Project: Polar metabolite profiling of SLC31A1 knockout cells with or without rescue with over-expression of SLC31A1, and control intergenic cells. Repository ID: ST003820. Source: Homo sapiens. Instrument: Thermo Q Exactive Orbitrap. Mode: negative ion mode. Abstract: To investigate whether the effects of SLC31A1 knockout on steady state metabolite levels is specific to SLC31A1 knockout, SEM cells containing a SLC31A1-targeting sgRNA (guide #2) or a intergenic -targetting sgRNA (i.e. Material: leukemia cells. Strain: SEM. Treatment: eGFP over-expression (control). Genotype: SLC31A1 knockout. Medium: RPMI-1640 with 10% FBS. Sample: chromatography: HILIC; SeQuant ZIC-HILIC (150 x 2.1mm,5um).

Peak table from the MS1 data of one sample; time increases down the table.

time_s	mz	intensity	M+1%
728	290.954	4.1e5	-
728	272.936	3.7e5	-
728	197.958	3.1e5	-
731	369.048	8.8e5	-
731	333.028	3.6e5	21
731	171.911	1.5e6	-
731	350.042	8.8e5	-
731	283.997	5.4e5	-
731	294.831	4.3e5	-
731	287.005	3.7e5	-
733	492.933	4.0e6	15
733	133.014	3.9e6	-
733	351.038	3.0e6	14
733	194.927	2.6e6	-
733	196.885	2.4e6	-
733	231.015	1.2e6	8
733	193.035	1.2e6	-
733	252.915	5.9e5	-
733	154.003	5.8e5	-
733	197.979	5.5e5	-
733	329.902	5.1e5	-
733	189.982	5.1e5	-
733	330.961	4.6e5	-
733	340.999	3.8e5	-
733	251.867	3.7e5	-
733	245.971	3.5e5	-
733	98.956	3.2e5	-
733	345.927	3.0e5	-
734	302.967	4.8e5	-
734	197.977	7.7e5	-
734	134.895	6.7e5	-
734	138.971	6.2e5	-
734	118.942	5.6e5	-
734	170.993	5.3e5	-
734	216.909	5.0e5	-
734	427.940	3.5e5	-
736	290.968	8.1e5	9
736	197.996	6.7e5	-
736	142.015	3.9e5	-
736	295.995	3.8e5	-
736	279.036	3.3e5	-
737	338.989	1.6e6	-
737	96.978	1.2e6	-
737	85.030	9.7e5	-
737	184.955	6.1e5	-
737	117.997	3.4e5	-
737	221.030	3.1e5	-
739	371.975	2.5e6	-
739	293.997	1.9e6	-
739	450.949	9.2e5	22
739	280.978	7.6e5	-
739	153.990	6.6e5	-
739	186.004	5.8e5	-
739	175.025	5.1e5	-
741	296.990	3.2e5	-
742	177.004	1.4e6	-
742	197.996	6.4e5	-
742	154.014	4.6e5	-
743	503.946	1.2e6	-
744	251.470	1.7e6	24
744	358.956	7.0e5	-
744	153.991	6.8e5	-
744	521.958	5.2e5	21
744	369.000	5.1e5	4
744	143.916	3.6e5	-
744	138.987	3.3e5	-
746	88.988	3.7e6	-
746	310.989	3.2e6	7
746	207.015	2.5e6	9
746	309.992	8.0e5	-
746	205.035	7.2e5	-
746	389.967	3.6e5	-
747	495.893	1.0e6	-
747	337.023	5.2e5	-
747	365.017	4.7e5	-
747	277.001	3.9e5	-
747	395.024	3.7e5	-
747	163.025	2.1e6	-
747	249.025	1.5e6	13
748	388.966	2.1e6	-
748	604.071	6.7e5	21
749	387.970	5.5e5	-
750	790.938	1.3e6	40
750	277.001	7.0e5	-
750	307.011	6.4e5	-
750	496.888	5.1e5	-
750	503.056	4.6e5	-
750	367.033	4.1e5	-
750	348.917	3.4e5	-
750	289.949	3.4e5	-
750	349.022	3.0e5	-
752	337.042	2.4e6	14
752	215.020	1.1e6	15
752	153.991	9.2e5	-
752	197.996	7.0e5	-
752	287.052	4.2e5	14
752	295.885	3.4e5	-
753	405.006	4.1e5	15
753	233.030	3.4e5	-
754	248.041	7.0e5	-
